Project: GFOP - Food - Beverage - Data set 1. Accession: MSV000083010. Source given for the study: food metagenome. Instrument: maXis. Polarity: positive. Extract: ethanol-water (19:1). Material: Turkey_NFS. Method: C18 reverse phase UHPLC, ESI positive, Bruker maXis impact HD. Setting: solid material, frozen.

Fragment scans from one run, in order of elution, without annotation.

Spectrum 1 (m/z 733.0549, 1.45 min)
[130.9973,33] [149.0099,26] [377.0155,57] [602.0249,19] [622.0300,100]
[623.0318,13] [644.0097,96] [645.0113,12]

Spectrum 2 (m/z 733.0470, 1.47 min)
[131.0004,31] [149.0122,19] [167.0214,13] [377.0207,55] [602.0128,12]
[622.0292,100] [623.0320,15] [644.0095,58]

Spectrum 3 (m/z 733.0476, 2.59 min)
[130.9984,27] [149.0121,18] [167.0209,11] [377.0137,45] [602.0222,10]
[622.0274,100] [623.0278,23] [644.0100,96]

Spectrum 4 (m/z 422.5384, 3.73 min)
[131.0011,100] [132.0037,30] [149.0090,83] [167.0210,31]

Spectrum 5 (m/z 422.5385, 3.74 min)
[98.9755,37] [131.0008,98] [149.0100,100] [167.0209,60] [393.9630,36]

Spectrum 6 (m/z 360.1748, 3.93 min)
[357.6670,50] [358.1616,46] [360.1734,100]

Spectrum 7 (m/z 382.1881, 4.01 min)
[99.0437,14] [183.0787,9] [207.0494,14] [347.1651,11] [379.6824,19]
[382.1852,100]

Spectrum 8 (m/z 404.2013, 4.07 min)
[133.0855,6] [221.1091,7] [227.1050,6] [347.1656,9] [401.1922,6]
[401.6993,15] [404.2010,100]

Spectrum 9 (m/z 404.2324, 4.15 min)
[89.0575,100] [133.0826,49] [161.0653,65] [164.9805,38] [196.0843,39]
[207.0606,42] [277.0963,45] [381.1934,38] [381.7029,46]

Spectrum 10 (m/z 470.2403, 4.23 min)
[87.0444,1] [130.9991,2] [133.0843,2] [282.1198,2] [349.1797,2]
[393.2080,2] [445.2193,2] [467.2323,10] [467.7343,3] [470.2402,100]

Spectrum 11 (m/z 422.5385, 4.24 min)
[130.9999,89] [149.0108,100] [167.0188,28]

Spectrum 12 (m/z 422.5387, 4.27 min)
[131.0006,99] [149.0105,100] [331.9556,23] [413.9794,24]

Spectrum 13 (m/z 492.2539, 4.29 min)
[111.0419,1] [133.0837,2] [393.2154,1] [435.2260,2] [437.2439,2]
[479.2466,2] [489.2438,6] [489.7483,7] [490.2476,3] [492.2541,100]

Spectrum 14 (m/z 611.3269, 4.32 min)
[89.0602,2] [305.1562,3] [393.2017,2] [437.2375,4] [608.3151,28]
[608.8172,18] [609.3142,7] [611.3246,100]

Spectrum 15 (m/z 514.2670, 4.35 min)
[133.0852,2] [437.2378,2] [511.2568,4] [511.7672,3] [512.2578,2]
[514.2672,100]

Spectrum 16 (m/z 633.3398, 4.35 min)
[89.0606,2] [133.0857,4] [261.1272,2] [437.2345,3] [481.2604,3]
[630.3298,20] [630.8331,17] [631.3334,7] [631.8296,4] [633.3380,100]

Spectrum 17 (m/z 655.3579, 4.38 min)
[89.0593,3] [133.0834,4] [437.2360,3] [481.2672,2] [630.3276,1]
[652.3425,20] [652.8443,14] [653.3437,6] [653.8478,1] [655.3505,100]

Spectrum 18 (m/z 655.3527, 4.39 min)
[89.0595,3] [133.0849,7] [261.1292,3] [349.1790,2] [525.2902,3]
[652.3439,23] [652.8448,17] [653.3474,6] [653.8481,3] [655.3510,100]

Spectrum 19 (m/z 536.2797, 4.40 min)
[533.7654,5] [536.2802,100]

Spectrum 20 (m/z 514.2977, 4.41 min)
[89.0591,100] [133.0808,86]

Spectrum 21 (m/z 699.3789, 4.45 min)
[89.0593,2] [133.0842,3] [177.1118,3] [393.2077,2] [481.2575,2]
[696.3695,16] [696.8705,12] [697.3673,5] [697.8737,2] [699.3776,100]

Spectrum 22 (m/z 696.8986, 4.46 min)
[89.0590,80] [133.0848,100] [177.1130,28] [261.1288,31] [305.1530,24]
[349.1831,33] [393.2043,38] [437.2361,35] [481.2563,29] [525.2877,41]

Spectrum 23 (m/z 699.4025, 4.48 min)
[89.0590,63] [131.0685,14] [133.0849,100] [137.0583,12] [177.1092,36]
[437.2312,12] [644.0110,13] [696.3730,44] [696.8674,25] [697.3679,27]

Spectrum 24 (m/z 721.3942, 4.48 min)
[89.0592,2] [133.0837,4] [349.1825,2] [437.2316,3] [481.2641,2]
[569.3114,2] [718.3810,20] [718.8847,14] [719.3869,5] [721.3908,100]

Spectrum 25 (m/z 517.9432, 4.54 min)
[133.0847,12] [277.0920,10] [321.1207,11] [349.1824,17] [393.2102,21]
[437.2365,24] [481.2608,19] [515.9379,100] [516.2696,49] [517.9421,97]

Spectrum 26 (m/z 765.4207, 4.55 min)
[89.0588,4] [133.0845,7] [177.1123,3] [481.2595,4] [525.2870,3]
[762.4094,18] [762.9114,13] [763.4102,7] [763.9120,3] [765.4175,100]

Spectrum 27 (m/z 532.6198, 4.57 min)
[89.0590,10] [133.0818,11] [261.1263,10] [277.0937,12] [437.2365,28]
[481.2617,11] [525.2909,18] [530.6085,54] [530.9469,37] [532.6168,100]

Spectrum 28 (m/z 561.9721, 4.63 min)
[89.0592,10] [133.0842,17] [251.0788,10] [393.2073,11] [437.2288,15]
[481.2637,11] [525.2886,16] [559.9639,55] [560.2972,35] [561.9670,100]

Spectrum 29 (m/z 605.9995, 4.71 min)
[89.0586,16] [133.0845,18] [144.0769,9] [437.2341,8] [481.2652,15]
[525.2902,15] [569.3146,21] [603.9879,49] [604.3224,59] [605.9944,100]

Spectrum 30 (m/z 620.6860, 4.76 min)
[331.9532,10] [393.9705,15] [413.9757,10] [415.9718,13] [455.9872,16]
[475.9928,18] [477.9888,31] [540.0056,100] [541.0089,10] [558.0162,32]

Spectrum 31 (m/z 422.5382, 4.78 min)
[130.9999,100] [149.0107,71] [167.0237,24] [297.4893,22] [308.4893,16]

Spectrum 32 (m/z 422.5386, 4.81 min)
[131.0001,100] [149.0108,84] [167.0194,28] [298.4860,34] [307.4763,25]
[317.4930,20] [376.5157,25]

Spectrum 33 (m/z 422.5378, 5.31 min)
[131.0001,100] [149.0102,54] [167.0220,30] [297.4915,16]

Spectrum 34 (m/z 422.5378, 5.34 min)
[131.0005,87] [149.0102,100] [167.0209,33] [288.4831,19] [297.4857,18]
[307.4927,16] [308.4878,20] [327.4919,23]

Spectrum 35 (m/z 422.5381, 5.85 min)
[112.9940,15] [130.9998,100] [149.0109,46] [223.0462,14]

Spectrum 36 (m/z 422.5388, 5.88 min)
[130.9997,82] [149.0122,100] [167.0224,22] [308.4925,23] [317.4896,18]
[376.5108,28]

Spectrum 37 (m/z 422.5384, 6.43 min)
[131.0000,100] [149.0091,69] [167.0234,18] [376.5164,27]

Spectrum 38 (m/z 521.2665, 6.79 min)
[104.1061,16] [184.0715,100] [185.0751,6] [343.1925,6] [361.2712,5]
[479.1874,17] [481.2333,29] [482.2347,5] [497.1965,27] [498.2008,6]

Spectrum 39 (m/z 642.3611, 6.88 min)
[188.0895,8] [220.0360,10] [339.2876,100] [340.2917,25] [341.2885,4]

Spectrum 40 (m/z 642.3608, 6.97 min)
[122.0583,8] [140.0691,12] [152.0699,16] [188.0900,32] [206.1010,9]
[339.2879,100] [340.2920,24] [540.3107,16] [558.3198,31] [559.3193,9]

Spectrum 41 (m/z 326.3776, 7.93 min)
[186.2202,14] [326.3764,100]

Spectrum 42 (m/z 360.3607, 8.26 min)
[91.0533,45] [268.2990,76] [269.3026,12] [270.3045,5] [360.3629,100]

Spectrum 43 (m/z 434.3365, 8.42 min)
[114.0647,4] [152.0797,9] [388.3315,100] [389.3332,27] [416.3322,5]
[434.3385,39]

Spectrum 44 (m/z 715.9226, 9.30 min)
[126.0537,36] [138.0533,27] [144.0641,36] [186.0745,54] [204.0849,79]
[264.2674,100] [265.2707,21] [282.2775,16] [520.5084,37] [521.5132,14]

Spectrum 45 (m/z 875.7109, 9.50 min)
[184.0742,4] [573.4868,3] [575.5049,3] [595.4741,3] [596.4765,2]
[597.4876,10] [598.4918,3] [619.4651,5] [620.4753,2] [875.7127,100]

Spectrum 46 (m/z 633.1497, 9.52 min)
[223.0607,7] [225.0551,6] [287.0055,6] [299.0623,8] [301.0549,5]
[356.0725,10] [357.0667,13] [358.0704,6] [361.0271,5] [633.1498,100]

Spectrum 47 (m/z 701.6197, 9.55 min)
[184.0719,8] [355.2994,9] [384.3257,100] [385.3290,27] [401.3526,58]
[402.3529,17] [665.5981,36] [666.6034,19] [667.5985,5]

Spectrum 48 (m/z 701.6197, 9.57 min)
[355.2988,8] [384.3254,100] [385.3293,28] [401.3521,38] [402.3551,11]
[665.5974,24] [666.6003,13]

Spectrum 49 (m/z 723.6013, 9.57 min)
[184.0723,2] [625.5109,1] [723.6017,100]

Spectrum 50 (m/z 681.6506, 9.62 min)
[100.1123,7] [364.3576,19] [365.3601,5] [381.3833,100] [382.3863,24]
[645.6302,73] [646.6328,39] [647.6359,8] [663.6344,8]

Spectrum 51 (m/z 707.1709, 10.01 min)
[223.0639,6] [285.0100,6] [287.0069,6] [299.0576,5] [355.0714,7]
[356.0693,9] [357.0646,14] [359.0254,6] [361.0235,5] [707.1686,100]

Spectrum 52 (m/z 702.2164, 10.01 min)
[223.0626,55] [225.0428,29] [285.0081,40] [299.0593,54] [355.0688,100]
[356.0691,26] [357.0673,29] [359.0277,53] [371.1001,28] [429.0900,25]

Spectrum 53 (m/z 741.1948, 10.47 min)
[149.0445,37] [167.0534,28] [184.0711,42] [239.0925,43] [281.0502,32]
[299.0613,100] [359.0257,67] [360.0291,27] [415.0334,30] [597.4895,45]

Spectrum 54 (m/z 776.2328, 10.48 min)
[184.0716,78] [223.0627,40] [285.0090,28] [299.0593,46] [355.0698,100]
[356.0721,29] [357.0690,22] [359.0276,40] [371.1004,47] [429.0883,21]

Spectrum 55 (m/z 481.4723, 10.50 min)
[225.2323,8] [226.2152,79] [227.2164,11] [243.2406,15] [254.2486,8]
[281.2941,12] [282.2786,100] [283.2807,22] [284.2889,5] [299.3049,12]

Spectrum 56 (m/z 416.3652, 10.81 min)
[150.0663,21] [151.0734,100] [152.0788,17] [177.0889,8] [191.1064,16]
[416.3633,30]

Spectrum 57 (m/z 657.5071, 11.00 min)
[235.1307,3] [319.2241,9] [320.2278,3] [321.2379,15] [322.2455,7]
[337.2726,5] [375.2522,6] [377.2661,4] [655.4933,7] [657.5084,100]

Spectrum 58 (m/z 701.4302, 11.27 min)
[645.3684,100] [646.3719,28] [647.3837,11] [699.5055,6]

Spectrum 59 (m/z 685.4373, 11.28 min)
[629.3745,6] [630.3812,5] [685.4347,100]

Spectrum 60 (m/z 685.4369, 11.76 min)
[685.4368,100]

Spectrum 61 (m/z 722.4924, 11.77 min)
[495.2655,9] [551.3274,10] [552.3316,4] [607.3908,12] [608.3939,5]
[663.4537,9] [664.4567,5] [685.4370,100] [686.4401,27]

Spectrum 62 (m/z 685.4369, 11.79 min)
[685.4366,100]

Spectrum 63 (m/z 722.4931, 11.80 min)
[495.2641,8] [551.3287,10] [607.3907,10] [608.3936,4] [663.4556,7]
[685.4365,100] [686.4414,24]

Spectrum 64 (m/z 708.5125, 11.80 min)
[439.2004,9] [495.2668,67] [496.2713,26] [551.3300,92] [552.3325,43]
[607.3927,100] [608.3961,56] [663.4548,81] [664.4606,40] [665.4595,12]

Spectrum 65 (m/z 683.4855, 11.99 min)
[551.3374,15] [615.4954,100] [616.4944,36] [681.4810,14]

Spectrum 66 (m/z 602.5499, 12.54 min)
[558.5350,8] [602.5473,100]

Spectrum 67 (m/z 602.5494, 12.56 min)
[601.5308,6] [602.5515,100]

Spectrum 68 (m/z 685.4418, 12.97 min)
[425.2139,5] [617.5163,9] [617.5757,6] [685.4395,100]

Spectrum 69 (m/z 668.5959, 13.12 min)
[101.0708,3] [188.0908,5] [220.0327,5] [311.2955,5] [361.2756,9]
[362.2760,27] [363.2866,7] [668.5962,100]
